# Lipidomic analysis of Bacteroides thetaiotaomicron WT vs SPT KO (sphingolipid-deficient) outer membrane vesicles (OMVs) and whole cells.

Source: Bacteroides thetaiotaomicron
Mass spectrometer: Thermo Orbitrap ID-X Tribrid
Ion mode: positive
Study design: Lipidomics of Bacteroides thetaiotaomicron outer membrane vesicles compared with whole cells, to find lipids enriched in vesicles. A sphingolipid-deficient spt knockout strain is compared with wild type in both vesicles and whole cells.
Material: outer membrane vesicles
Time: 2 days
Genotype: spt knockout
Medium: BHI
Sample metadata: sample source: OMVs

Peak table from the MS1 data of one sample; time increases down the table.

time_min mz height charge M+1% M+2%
8.37 745.517 2.2e5 1 34 11
8.37 813.505 1.8e5 1 40 -
8.37 751.534 1.4e5 1 45 -
8.37 535.520 8.8e4 1 46 -
8.37 827.520 5.3e4 - - -
8.38 805.539 6.8e4 - - -
8.38 881.492 6.0e4 1 51 -
8.39 607.491 1.1e5 - - -
8.39 915.602 3.7e5 1 58 19
8.39 910.647 1.6e5 1 47 19
8.40 859.606 1.0e5 1 68 -
8.40 674.428 9.9e4 1 43 -
8.40 612.458 7.1e4 1 51 -
8.41 590.476 3.2e5 1 38 -
8.41 590.512 2.5e5 1 39 -
8.41 606.441 1.8e5 1 36 -
8.41 639.531 7.2e4 1 38 -
8.41 326.269 5.3e4 - - -
8.41 452.870 1.5e5 - - -
8.42 456.317 7.9e4 - - -
8.43 505.423 1.6e5 1 32 -
8.43 454.867 1.2e5 - - -
8.43 449.342 5.4e4 1 34 -
8.44 581.573 8.8e4 1 38 -
8.44 557.498 7.4e4 - - -
8.45 443.304 1.3e5 - - -
8.45 450.873 8.6e4 - - -
8.45 979.758 5.5e4 1 70 -
8.46 456.864 5.1e4 - - -
8.46 573.449 1.6e5 1 43 -
8.46 282.204 1.4e5 1 16 -
8.46 576.533 5.7e4 1 42 -
8.47 521.457 1.6e5 1 35 -
8.47 560.501 1.6e5 1 44 -
8.47 520.509 6.2e4 - - -
8.47 577.423 5.8e4 1 30 -
8.48 784.441 3.6e5 1 44 11
8.48 762.460 2.7e5 1 40 -
8.48 722.471 2.4e5 1 51 15
8.48 537.488 2.2e5 1 45 -
8.48 852.429 1.4e5 1 40 -
8.48 846.412 1.3e5 1 47 -
8.48 776.475 1.2e5 1 50 -
8.48 1356.006 8.4e4 1 91 -
8.48 820.413 8.4e4 1 29 -
8.48 888.400 8.2e4 1 46 -
8.48 697.481 7.8e4 2 114 -
8.48 860.428 7.6e4 1 51 -
8.48 866.444 7.5e4 1 35 -
8.48 914.399 6.8e4 - - -
8.48 950.371 5.6e4 - - -
8.48 556.494 2.2e5 - - -
8.48 798.457 1.3e5 1 40 -
8.48 1118.987 1.0e5 1 87 27
8.48 801.432 6.8e4 - - -
8.48 737.448 6.0e4 - - -
8.48 779.450 5.4e4 1 38 -
8.48 752.604 5.3e4 1 59 -
8.48 708.472 5.2e4 - - -
8.48 790.458 5.2e4 - - -
8.48 719.463 5.1e4 2 64 -
8.48 377.704 5.1e4 - - -
8.49 1190.097 3.1e5 1 67 28
8.49 1145.003 9.6e4 1 64 -
8.49 1061.893 7.6e4 1 73 40
8.49 596.598 7.5e4 1 29 -
8.49 642.614 5.8e4 - - -
8.50 1024.852 2.7e5 1 70 25
8.50 622.517 1.4e5 1 37 -
8.50 1087.909 1.3e5 1 66 33
8.50 668.514 8.9e4 1 46 -
8.51 981.772 5.5e4 1 52 -
8.52 535.355 1.2e5 1 35 -
8.53 639.567 6.9e4 - - -
8.54 513.373 1.4e5 1 50 -
8.54 327.289 9.2e4 - - -
8.54 257.211 5.6e4 - - -
8.55 605.316 1.4e5 1 33 -
8.55 669.542 9.3e4 1 39 -
8.55 434.882 8.0e4 - - -
8.55 490.426 6.4e4 - - -
8.56 611.420 2.6e5 1 34 -
8.56 625.435 1.5e5 1 36 -
8.56 489.313 1.5e5 - - -
8.56 679.407 1.4e5 1 39 -
8.56 999.799 1.2e5 1 64 -
8.56 585.520 1.2e5 1 33 -
8.56 617.437 8.3e4 1 31 -
8.56 693.423 8.0e4 1 50 -
8.56 1070.954 1.5e5 1 53 21
8.57 494.866 5.3e4 - - -
8.60 604.528 6.7e4 1 45 -
8.60 758.570 1.3e5 1 45 17
8.60 582.546 5.3e4 - - -
8.60 516.822 5.1e4 - - -
8.61 716.523 1.4e5 1 57 -
8.61 454.372 6.2e4 - - -
8.62 547.472 5.2e4 - - -
8.63 665.583 1.5e5 1 47 -
8.63 572.825 5.1e4 - - -
8.64 586.439 1.6e5 1 46 -
8.65 587.465 3.1e5 1 38 -
8.65 582.510 1.4e5 1 38 -
8.65 456.317 6.8e4 - - -
8.66 576.343 1.5e5 - - -
8.67 455.313 2.6e5 - - -
8.67 471.841 6.9e4 - - -
8.68 692.522 3.7e5 1 37 -
8.68 721.586 2.3e5 - - -
8.68 452.870 1.7e5 - - -
8.68 454.867 1.4e5 - - -
8.68 346.908 1.3e5 - - -
8.68 591.438 1.3e5 - - -
8.68 470.840 1.1e5 - - -
8.68 344.876 8.9e4 - - -
8.68 522.838 8.5e4 - - -
8.68 553.483 7.7e4 - - -
8.68 553.359 7.2e4 - - -
8.68 956.845 6.4e4 - - -
8.68 448.885 5.4e4 - - -
8.69 704.523 3.1e5 1 34 -
8.69 256.906 2.7e5 - - -
8.69 568.578 1.8e5 - - -
8.69 202.934 1.1e5 - - -
8.69 696.650 1.0e5 - - -
8.69 418.880 8.6e4 - - -
8.69 536.854 8.5e4 - - -
8.69 993.772 8.1e4 - - -
8.69 432.896 7.9e4 - - -
8.69 278.233 7.0e4 - - -
8.69 424.364 6.6e4 - - -
8.69 532.810 6.4e4 - - -
8.69 456.883 5.4e4 - - -
8.69 702.782 5.4e4 - - -
8.69 538.514 4.1e5 - - -
8.69 1111.993 3.6e5 1 75 26
8.69 281.295 3.4e5 1 16 -
8.69 1085.977 2.4e5 1 62 -
8.69 311.258 2.0e5 - - -
8.69 552.843 1.5e5 - - -
8.69 610.624 1.4e5 - - -
8.69 519.439 1.4e5 - - -
8.69 443.304 1.4e5 - - -
8.69 989.896 1.2e5 - - -
8.69 582.594 1.2e5 - - -
8.69 380.897 1.1e5 - - -
8.69 299.306 8.5e4 - - -
8.69 485.857 8.4e4 - - -
8.69 491.874 8.3e4 - - -
8.69 584.810 7.7e4 - - -
8.69 521.830 6.2e4 - - -
8.69 388.896 5.6e4 - - -
8.69 454.910 5.0e4 - - -
8.70 635.504 1.3e5 - - -
8.70 462.850 1.1e5 - - -
8.70 955.843 1.0e5 - - -
8.70 502.374 9.9e4 - - -
8.70 836.544 9.6e4 - - -
8.70 533.679 9.2e4 - - -
8.70 496.840 9.0e4 - - -
8.70 488.899 8.5e4 - - -
8.70 275.164 8.0e4 - - -
8.70 988.893 7.9e4 - - -
8.70 510.855 7.8e4 - - -
8.70 436.851 7.7e4 - - -
8.70 316.953 7.7e4 - - -
8.70 304.285 7.1e4 - - -
8.70 456.864 7.0e4 - - -
8.70 526.431 7.0e4 - - -
8.70 422.835 6.7e4 - - -
8.70 416.868 6.7e4 - - -
8.70 652.467 6.4e4 - - -
8.70 541.434 5.8e4 - - -
8.70 567.375 5.1e4 - - -
8.71 677.409 1.1e5 - - -
8.71 621.488 1.0e5 - - -
8.71 324.952 6.9e4 - - -
8.71 544.854 6.3e4 - - -
8.71 417.870 6.1e4 - - -
8.71 434.869 5.2e4 - - -
8.73 1090.928 8.7e4 - - -
8.73 476.866 5.2e4 - - -
8.73 672.454 1.0e5 - - -
8.73 1194.818 6.1e4 1 67 -
8.74 585.449 2.4e5 1 42 -
8.74 1115.940 1.2e5 1 83 40
8.75 1125.925 5.7e4 1 63 -
8.76 615.460 9.6e4 1 37 -
8.76 734.570 7.7e4 1 58 -
8.77 271.227 4.0e5 1 18 -
8.77 580.442 2.3e5 1 19 -
8.77 850.252 2.0e5 1 86 65
8.77 604.530 1.4e5 1 49 -
8.77 1089.925 8.5e4 - - -
8.78 1149.961 1.3e5 1 65 27
8.78 631.452 8.2e4 1 38 -
8.78 525.479 3.0e5 - - -
8.78 625.435 1.9e5 1 45 -
8.78 549.536 1.9e5 1 35 -
8.78 639.451 1.2e5 1 45 -
